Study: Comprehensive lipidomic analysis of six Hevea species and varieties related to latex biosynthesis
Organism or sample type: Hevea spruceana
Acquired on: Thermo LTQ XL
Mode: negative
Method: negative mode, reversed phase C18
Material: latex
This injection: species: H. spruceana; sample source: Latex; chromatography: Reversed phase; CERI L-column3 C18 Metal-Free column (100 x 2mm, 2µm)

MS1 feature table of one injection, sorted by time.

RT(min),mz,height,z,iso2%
22.79,694.6,3.8e3,-,-
22.85,1129.3,7.2e3,-,-
22.92,873.6,1.8e4,1,-
22.92,249.1,1.6e4,1,-
22.92,485.3,5.8e3,-,-
22.99,883.7,5.8e4,1,18
22.99,900.7,9.9e3,1,-
22.99,397.2,1.8e3,-,-
23.06,1002.3,2.2e3,-,-
23.11,593.2,1.0e4,-,-
23.11,1053.8,9.1e3,1,-
23.18,943.7,6.2e3,-,-
23.21,926.7,1.2e4,1,-
23.21,742.7,9.5e3,-,-
23.21,759.6,8.7e3,-,-
23.21,712.6,7.4e3,-,-
23.21,696.6,4.5e3,-,-
23.21,1224.9,3.7e3,-,-
23.21,702.6,3.6e3,-,-
23.27,732.6,8.8e3,-,-
23.27,642.1,2.4e3,-,-
23.34,1249.9,1.7e4,1,-
23.34,485.3,5.5e3,1,-
23.34,1240.8,2.9e3,-,-
23.41,233.2,7.0e3,-,-
23.55,849.6,1.2e4,1,-
23.62,859.7,3.3e4,1,-
23.62,501.1,1.3e4,1,-
23.62,485.3,1.3e4,1,-
23.62,805.2,1.0e4,-,-
23.62,425.1,4.4e3,-,-
23.62,250.2,2.8e3,-,-
23.68,1029.8,8.3e3,-,-
23.75,885.7,6.8e4,1,15
23.75,875.7,1.6e4,1,-
23.75,773.7,5.6e3,-,-
23.75,1077.3,3.1e3,-,-
23.82,1055.8,1.7e4,1,-
23.82,882.2,5.5e3,-,-
23.89,1225.9,9.3e3,-,-
23.96,928.7,3.3e4,1,-
23.96,945.7,1.3e4,-,-
23.96,685.2,3.6e3,-,-
24.03,1251.9,2.7e4,1,-
24.03,1241.8,6.2e3,1,-
24.03,1268.9,5.0e3,1,-
24.09,1319.9,4.0e3,1,-
24.16,882.2,4.1e3,-,-
24.23,873.7,4.2e3,-,-
24.30,885.7,1.7e4,-,-
24.30,790.2,1.5e4,1,-
24.51,1057.8,1.7e4,1,-
24.51,594.2,5.7e3,-,-
24.57,887.7,1.4e5,1,17
24.57,877.7,4.4e4,1,-
24.57,1227.9,1.1e4,1,-
24.57,904.7,1.0e4,-,-
24.71,1253.9,3.8e4,1,-
24.71,1270.9,9.2e3,1,-
24.71,1243.9,8.6e3,1,-
24.71,1322.9,3.9e3,-,-
24.78,249.1,1.8e4,1,-
24.84,729.2,2.6e3,-,-
24.98,1052.8,1.1e4,1,-
25.05,713.2,2.5e4,1,-
25.05,1033.8,7.3e3,-,-
25.05,1069.8,4.6e3,-,-
25.12,1059.8,1.2e4,1,-
25.19,1229.9,6.0e3,1,-
25.26,715.2,4.5e3,-,-
25.26,807.2,2.6e3,-,-
25.33,1255.9,3.9e4,1,25
25.33,789.2,3.1e4,1,-
25.33,1245.9,8.6e3,1,-
25.33,1272.9,8.3e3,1,-
25.40,915.7,1.4e4,1,-
25.40,1281.9,4.2e3,-,-
25.47,1262.7,2.8e3,-,-
25.47,1190.6,2.2e3,-,-
25.53,503.1,2.3e3,-,-
25.53,880.4,1.9e3,-,-
25.81,1061.8,1.0e4,1,-
25.88,1146.0,2.6e3,-,-
25.95,1257.9,1.7e4,1,-
25.95,926.2,2.4e3,-,-
26.01,531.0,2.1e3,-,-
26.08,748.6,2.0e4,-,-
26.08,883.2,3.0e3,-,-
26.15,502.1,4.3e3,-,-
26.15,1262.7,2.1e3,-,-
26.22,638.2,3.5e3,-,-
26.36,250.2,3.5e3,-,-
26.57,686.2,2.3e3,-,-
26.64,805.2,1.5e4,-,-
26.81,729.2,3.2e3,-,-
26.88,806.2,8.9e3,-,-
26.94,594.2,6.4e3,-,-
26.94,852.2,3.3e3,-,-
27.08,883.2,2.8e3,-,-
27.08,792.2,2.0e3,-,-
